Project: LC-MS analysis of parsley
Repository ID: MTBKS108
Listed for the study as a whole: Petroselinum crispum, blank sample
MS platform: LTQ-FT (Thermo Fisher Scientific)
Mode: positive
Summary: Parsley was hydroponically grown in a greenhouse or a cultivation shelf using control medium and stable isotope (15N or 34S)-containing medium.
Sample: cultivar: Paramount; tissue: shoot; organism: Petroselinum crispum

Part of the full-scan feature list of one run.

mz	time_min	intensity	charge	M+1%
615.4048	99.21	4.1e5	1	33
600.4128	99.24	5.2e5	1	19
581.3994	99.43	2.7e5	-	-
794.5056	99.72	3.0e5	1	46
600.4181	100.05	3.8e5	1	39
583.4150	100.10	4.3e5	1	44
938.5629	100.22	7.0e5	1	55
959.4931	100.22	2.8e5	1	51
618.4283	100.43	5.8e5	1	58
726.4793	100.43	3.7e5	1	37
794.5056	100.49	4.5e5	1	43
815.4355	100.49	2.1e5	1	47
818.5423	100.52	1.6e5	1	50
600.4182	100.61	1.7e5	-	-
619.4351	100.96	1.3e6	1	36
618.4278	100.96	1.2e6	-	-
601.4259	100.96	3.2e5	1	38
913.7123	100.96	1.5e5	1	61
617.4205	100.98	3.4e5	-	-
592.5487	101.19	3.1e5	1	36
794.5058	101.28	3.2e5	1	44
780.5263	101.34	4.8e5	1	47
583.4362	101.34	2.3e5	1	36
623.2504	101.34	1.9e5	1	30
745.4893	101.37	2.3e5	1	46
705.5645	101.39	1.6e5	1	50
601.4256	101.45	6.3e5	1	38
666.6039	101.45	2.7e5	1	39
913.7123	101.45	2.0e5	1	61
618.4278	101.47	1.3e6	1	45
643.5881	101.47	1.5e5	1	33
617.4205	101.50	3.2e5	-	-
336.3262	101.58	1.9e5	1	23
600.4184	101.65	2.5e5	-	-
744.5049	101.90	4.3e5	1	38
780.5268	101.97	4.2e5	1	37
583.4364	102.00	1.7e5	1	37
778.5104	102.07	5.7e5	1	39
761.4846	102.07	2.1e5	1	37
799.4407	102.07	1.5e5	1	42
600.4187	102.19	1.6e5	-	-
866.5422	102.32	4.9e5	1	49
618.4286	102.32	4.0e5	1	30
553.2953	102.35	3.4e5	1	42
601.4260	102.35	1.5e5	1	43
401.2841	102.46	2.4e5	1	27
607.2548	102.51	1.8e6	1	34
600.4180	102.62	4.5e5	1	29
778.5107	102.62	2.9e5	1	42
664.6065	102.64	1.9e5	1	43
352.3212	102.67	2.0e5	1	18
491.3157	102.78	7.0e5	1	29
513.2978	102.78	3.2e5	1	34
536.3737	102.78	2.2e5	1	28
473.3053	102.78	2.0e5	1	38
529.2720	102.78	1.8e5	1	34
555.3108	102.86	6.1e5	1	34
563.2654	102.94	7.3e5	1	32
617.4194	103.29	3.8e6	1	38
639.4031	103.29	6.2e5	1	38
655.3771	103.31	4.2e5	1	40
617.4025	103.33	1.7e5	1	50
625.2668	103.43	1.7e5	1	41
602.4296	103.50	1.8e5	1	27
507.3474	103.52	2.1e5	1	43
616.4083	103.57	3.3e5	1	16
584.4189	103.57	2.5e5	-	-
964.8268	103.57	1.5e5	-	-
435.2899	103.79	1.9e5	-	-
615.4053	103.82	1.0e6	1	38
600.4291	103.82	1.6e5	-	-
599.4081	103.88	4.2e7	1	42
507.3477	103.91	2.9e5	1	33
565.4049	103.95	3.7e5	-	-
583.4156	104.02	7.3e5	1	37
550.3892	104.02	1.5e5	-	-
527.3139	104.11	5.9e5	1	33
543.2878	104.11	3.8e5	1	37
487.3212	104.11	2.6e5	1	33
536.3741	104.14	4.7e5	1	38
1031.6409	104.14	4.3e5	1	74
505.3314	104.17	1.3e6	1	29
609.2714	104.17	8.9e5	1	34
550.3898	104.17	6.5e5	1	33
927.5897	104.17	3.6e5	-	-
1026.6852	104.17	3.0e5	1	59
585.4522	104.27	3.2e5	1	37
926.5856	104.33	8.0e5	-	-
947.5153	104.33	1.8e5	1	57
931.5415	104.39	1.5e5	1	42
601.4268	104.45	1.8e5	1	46
736.4998	105.00	5.2e5	1	38
741.4553	105.00	1.5e5	-	-
